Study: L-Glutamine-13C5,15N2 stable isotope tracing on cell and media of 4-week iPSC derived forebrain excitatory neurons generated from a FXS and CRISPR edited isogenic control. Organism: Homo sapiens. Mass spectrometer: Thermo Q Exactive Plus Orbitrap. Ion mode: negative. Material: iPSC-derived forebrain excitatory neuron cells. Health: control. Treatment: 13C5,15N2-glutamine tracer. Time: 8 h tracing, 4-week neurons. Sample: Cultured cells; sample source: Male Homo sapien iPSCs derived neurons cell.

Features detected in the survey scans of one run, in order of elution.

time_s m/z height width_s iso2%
546 111.019 6.8e5 42 -
546 135.030 4.8e5 25 -
546 113.034 4.6e5 45 -
546 151.050 4.5e5 40 -
546 135.067 4.4e5 48 -
546 96.008 4.4e5 90 -
546 143.035 3.3e5 30 -
546 104.024 3.0e5 40 -
546 76.987 2.8e5 22 -
546 158.054 2.7e5 27 -
546 79.029 2.5e5 39 -
546 192.077 2.1e5 55 -
546 126.030 2.0e5 40 -
546 182.056 2.0e5 23 -
546 239.069 2.0e5 7 -
546 168.041 1.9e5 35 -
546 160.070 1.9e5 36 -
546 106.048 1.9e5 26 -
546 100.003 1.8e5 43 -
546 164.065 1.8e5 70 -
546 125.071 1.8e5 43 -
546 153.066 1.7e5 72 -
546 187.098 1.7e5 30 -
546 167.057 1.7e5 39 -
546 126.019 1.6e5 40 -
546 231.100 1.6e5 18 -
546 180.041 1.6e5 63 -
546 151.070 1.5e5 37 -
546 211.999 1.5e5 17 -
546 181.072 1.4e5 78 -
546 170.072 1.4e5 56 -
546 119.048 1.4e5 24 -
546 106.043 1.4e5 13 -
546 207.052 1.2e5 32 -
546 167.045 1.2e5 32 -
546 96.019 1.2e5 7 -
546 245.079 1.2e5 29 -
546 99.055 1.1e5 30 -
546 199.081 1.1e5 6 -
546 85.039 9.5e4 17 -
548 139.050 5.3e5 40 -
548 138.030 4.7e5 42 -
548 217.073 3.1e5 39 -
548 98.035 3.1e5 58 -
548 182.047 2.8e5 40 -
548 189.041 2.5e5 40 -
548 212.057 2.4e5 36 -
548 227.105 2.3e5 13 -
548 201.089 2.2e5 36 -
548 172.070 2.2e5 55 -
548 153.030 2.0e5 69 -
548 115.050 2.0e5 79 -
548 188.082 2.0e5 27 -
548 186.067 1.9e5 36 -
548 180.957 1.9e5 25 -
548 281.116 1.9e5 26 -
548 206.068 1.9e5 46 -
548 217.084 1.8e5 46 -
548 178.073 1.8e5 40 -
548 155.045 1.7e5 42 -
548 135.038 1.7e5 45 -
548 270.111 1.7e5 18 -
548 106.036 1.6e5 10 -
548 186.041 1.5e5 25 -
548 187.081 1.4e5 45 -
548 168.077 1.4e5 39 -
548 127.014 1.4e5 32 -
548 242.068 1.3e5 31 -
548 256.084 1.3e5 36 -
548 216.052 1.3e5 27 -
548 143.045 1.3e5 17 -
548 162.041 1.3e5 24 -
548 122.054 1.2e5 30 -
548 115.058 1.2e5 104 -
548 175.098 1.0e5 17 -
548 185.057 1.0e5 10 -
548 203.076 1.0e5 6 -
548 225.078 9.5e4 12 -
548 276.101 9.3e4 13 -
548 297.111 8.8e4 22 -
548 278.116 1.3e5 33 -
548 235.083 1.1e5 13 -
549 190.017 4.7e5 27 -
549 226.073 3.5e5 14 -
549 176.046 3.5e5 48 -
549 162.030 3.0e5 40 -
549 253.085 2.6e5 36 6
549 230.068 2.6e5 17 -
549 149.054 2.4e5 58 -
549 197.083 2.4e5 36 -
549 108.044 2.3e5 68 -
549 123.030 2.3e5 45 -
549 232.925 2.3e5 84 -
549 267.100 2.3e5 18 -
549 259.095 2.0e5 21 -
549 108.032 1.9e5 75 -
549 221.067 1.9e5 35 -
549 119.035 1.8e5 25 -
549 258.100 1.8e5 33 -
549 282.111 1.8e5 18 -
